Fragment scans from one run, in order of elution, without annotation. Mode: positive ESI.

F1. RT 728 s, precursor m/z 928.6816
ABUNDANT (25-100%)	323.110	453.248	926.666	928.692
LESS ABUNDANT (5-25%)	117.083	231.105	233.169	233.210	260.097	305.103	305.143	329.022	341.126	342.119	362.202	393.227	404.174	424.084	431.212	478.393	495.261	517.338	565.385	633.453	717.374	743.185	874.845	926.753

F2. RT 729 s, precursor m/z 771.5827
ABUNDANT (25-100%)	165.060	184.070	233.092	233.189	238.075	247.057	249.070	261.074	265.063	267.086	283.077	283.126	285.089	289.141	307.083	317.136	339.142	341.159	350.190	397.222	399.161	480.330	627.516	628.544	769.593	771.576
LESS ABUNDANT (5-25%)	336.204	377.196

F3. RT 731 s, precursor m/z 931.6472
ABUNDANT (25-100%)	323.105	928.691	931.644
LESS ABUNDANT (5-25%)	114.989	216.919	258.158	259.104	260.081	296.113	305.107	324.113	325.121	341.117	358.964	373.184	380.160	399.170	454.253	475.289	577.517	618.439	661.387	679.375	807.575	842.985	925.259	926.656	929.679

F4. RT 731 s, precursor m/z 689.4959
ABUNDANT (25-100%)	577.368	689.494
LESS ABUNDANT (5-25%)	82.068	106.963	115.036	125.068	149.056	157.128	177.105	195.065	241.053	242.243	244.976	281.163	284.272	287.198	307.258	322.171	392.234	419.280	429.278	466.243	476.456	550.736	575.508	578.368	633.438	684.634

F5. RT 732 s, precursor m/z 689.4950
ABUNDANT (25-100%)	577.368	689.496
LESS ABUNDANT (5-25%)	87.971	111.114	151.058	162.045	189.168	223.049	224.052	229.112	240.054	241.069	252.187	269.186	280.187	281.039	311.281	357.067	440.653	447.246	465.245	549.482	578.382	579.377	594.485	667.278	685.387	686.532

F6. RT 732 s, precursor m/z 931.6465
ABUNDANT (25-100%)	323.110	931.647
LESS ABUNDANT (5-25%)	87.036	117.089	117.953	124.083	176.059	200.120	203.126	294.224	298.096	313.217	315.038	359.057	365.128	454.252	565.363	566.382	645.546	731.202	758.550	762.502	871.595	871.639	927.692	928.689	928.888	929.692

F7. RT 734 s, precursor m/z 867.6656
ABUNDANT (25-100%)	207.997	323.109	324.117	362.158	363.159	379.176	380.168	492.290	509.306	621.448
LESS ABUNDANT (5-25%)	97.057	101.069	180.112	226.951	277.120	288.153	339.203	342.116	351.164	360.142	397.190	401.158	436.227	455.232	486.326	566.385	810.589	864.587

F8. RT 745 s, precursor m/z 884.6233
ABUNDANT (25-100%)	884.618
LESS ABUNDANT (5-25%)	124.096	125.133	151.036	181.811	196.041	228.956	241.226	279.087	297.100	306.980	328.172	378.828	392.176	393.177	394.174	420.824	450.229	526.294	663.952	700.596	710.602	754.517	763.422	797.524	823.654	881.648	882.578

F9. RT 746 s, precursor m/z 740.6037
ABUNDANT (25-100%)	221.043	239.054	257.066
LESS ABUNDANT (5-25%)	92.095	105.858	139.032	153.093	164.004	176.064	177.050	195.071	198.865	222.049	228.130	238.907	240.061	259.076	261.163	265.246	312.044	369.184	553.366	569.389	599.490	625.502	736.460	737.674	738.520

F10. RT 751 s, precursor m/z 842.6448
ABUNDANT (25-100%)	117.089	234.077	279.084	297.096	786.608	842.655
LESS ABUNDANT (5-25%)	135.115	145.081	189.095	203.125	217.091	244.131	281.003	386.222	476.751	543.339	554.396	614.485	651.527	653.243	664.955	731.515	762.630	780.550	782.557	809.028	839.668	840.637

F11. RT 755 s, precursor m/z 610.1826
ABUNDANT (25-100%)	134.999	149.042	221.081	239.089	266.993	281.050	285.006	299.061	344.978	355.068	356.067	357.064	418.990
LESS ABUNDANT (5-25%)	85.101	147.062	165.185	221.142	222.082	225.042	239.127	282.048	283.260	286.015	301.055	400.977	401.988	415.031	490.064

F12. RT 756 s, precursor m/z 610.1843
ABUNDANT (25-100%)	149.042	221.081	239.094	285.007	299.062	355.068	356.071
LESS ABUNDANT (5-25%)	147.063	167.052	168.053	222.082	225.045	240.092	241.094	266.997	268.989	281.050	282.051	286.008	287.003	300.059	344.978	357.068	400.986	416.033	418.992	419.992	489.055

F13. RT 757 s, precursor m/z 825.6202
ABUNDANT (25-100%)	216.917	822.649	823.648
LESS ABUNDANT (5-25%)	101.067	104.100	120.967	207.109	207.144	218.921	229.070	250.102	251.087	279.127	282.277	322.128	325.097	336.962	391.357	398.222	439.945	452.274	480.337	487.190	610.474	670.894	728.615	755.472	792.479

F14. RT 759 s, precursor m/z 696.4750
ABUNDANT (25-100%)	560.501	561.503
LESS ABUNDANT (5-25%)	107.082	133.096	150.128	162.108	215.130	221.110	235.054	253.071	253.246	288.274	421.244	422.763	434.293	451.368	484.303	491.878	558.493	562.504	575.497	576.522	606.523	613.638	639.493	652.531	694.631	694.762

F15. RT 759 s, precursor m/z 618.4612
ABUNDANT (25-100%)	560.504	561.499
LESS ABUNDANT (5-25%)	80.942	101.069	123.113	150.046	168.059	187.804	224.097	244.933	258.011	268.993	287.003	305.088	309.272	317.301	341.304	349.967	379.365	560.581	560.614	561.396	561.909	562.493	573.356	577.509	615.575	616.463

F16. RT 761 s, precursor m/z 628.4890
ABUNDANT (25-100%)	560.501	561.503
LESS ABUNDANT (5-25%)	561.600	562.505
LOW ABUNDANCE (0-5%)	159.075	189.158	249.258	259.037	313.270	452.243	452.378	504.372	558.489	560.389	560.574	585.520

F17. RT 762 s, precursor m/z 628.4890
ABUNDANT (25-100%)	560.501	561.503
LESS ABUNDANT (5-25%)	562.510
LOW ABUNDANCE (0-5%)	120.980	560.620	625.364

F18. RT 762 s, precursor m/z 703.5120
ABUNDANT (25-100%)	184.071	703.510
LESS ABUNDANT (5-25%)	147.119	169.001	184.004	185.071	309.167	479.250	560.503	591.383	592.388
LOW ABUNDANCE (0-5%)	149.127	163.072	169.113	183.043	216.918	218.153	237.146	251.201	279.100	322.171	429.707	434.310	515.310	561.517	605.567	632.554	639.518

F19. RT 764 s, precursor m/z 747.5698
ABUNDANT (25-100%)	184.069	745.556	747.572
LESS ABUNDANT (5-25%)	101.067	115.071	169.081	206.895	208.885	210.046	242.193	250.174	259.082	295.131	309.271	352.234	360.214	376.316	517.533	525.836	560.502	561.499	587.468	590.507	603.532	604.578	633.410	635.450	636.445

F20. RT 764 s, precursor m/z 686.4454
ABUNDANT (25-100%)	560.501	561.502
LESS ABUNDANT (5-25%)	90.984	114.129	132.981	169.078	193.239	221.040	241.058	254.123	257.066	261.175	282.260	319.233	336.356	353.867	406.290	443.261	510.236	521.519	544.984	557.454	562.505	563.553	578.354	642.534	683.526	684.582

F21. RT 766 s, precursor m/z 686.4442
ABUNDANT (25-100%)	560.498	561.501
LESS ABUNDANT (5-25%)	149.041	169.058	230.130	241.068	242.063	254.075	265.160	268.968	283.271	298.038	323.152	333.225	336.367	337.363	411.915	449.443	531.023	556.760	558.483	560.641	561.589	619.530	621.558	672.500	683.455	684.695

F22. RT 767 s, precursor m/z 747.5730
ABUNDANT (25-100%)	747.572
LESS ABUNDANT (5-25%)	87.049	97.102	138.061	184.067	193.123	241.070	242.069	560.495	561.497	603.528	633.437	634.445	635.453	636.455	745.558	745.653
LOW ABUNDANCE (0-5%)	177.110	180.051	197.090	207.089	208.886	208.990	223.957	242.100	257.021	410.839	459.299

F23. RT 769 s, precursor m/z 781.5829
ABUNDANT (25-100%)	101.066	146.979	184.070	297.093	576.508	721.478
LESS ABUNDANT (5-25%)	99.082	117.948	177.054	196.179	210.042	216.990	227.127	227.198	274.103	279.080	288.688	336.133	409.212	478.938	550.341	575.488	597.482	598.494	599.479	649.793	723.484	781.576

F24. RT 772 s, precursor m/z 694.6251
ABUNDANT (25-100%)	181.045	209.076	253.066	327.142
LESS ABUNDANT (5-25%)	93.950	135.079	153.053	161.055	163.071	176.066	181.079	182.048	189.056	191.065	196.915	207.060	235.055	254.083	271.083	299.148	309.130	560.494	561.502	562.492	694.621
LOW ABUNDANCE (0-5%)	117.087	133.084	294.138

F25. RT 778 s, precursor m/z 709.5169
ABUNDANT (25-100%)	495.261	497.269	551.325	607.386	608.392	609.401	663.454	664.456
LESS ABUNDANT (5-25%)	120.965	131.077	184.072	186.073	189.122	305.161	441.247	495.327	552.331	553.340	554.283	555.360	560.496	592.417	594.375	664.517	665.468	668.240	705.520	706.539

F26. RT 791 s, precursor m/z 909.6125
ABUNDANT (25-100%)	124.082	247.164
LESS ABUNDANT (5-25%)	125.087	206.145	248.165	283.016	907.517
LOW ABUNDANCE (0-5%)	184.070	189.106	245.156	249.161	286.986	780.525	781.558

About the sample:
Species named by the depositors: Homo sapiens
Instrument: maXis
Preparation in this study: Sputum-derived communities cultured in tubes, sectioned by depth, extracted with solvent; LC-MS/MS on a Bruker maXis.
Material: sputum culture section
Study: 3D WinCF Tubes
MassIVE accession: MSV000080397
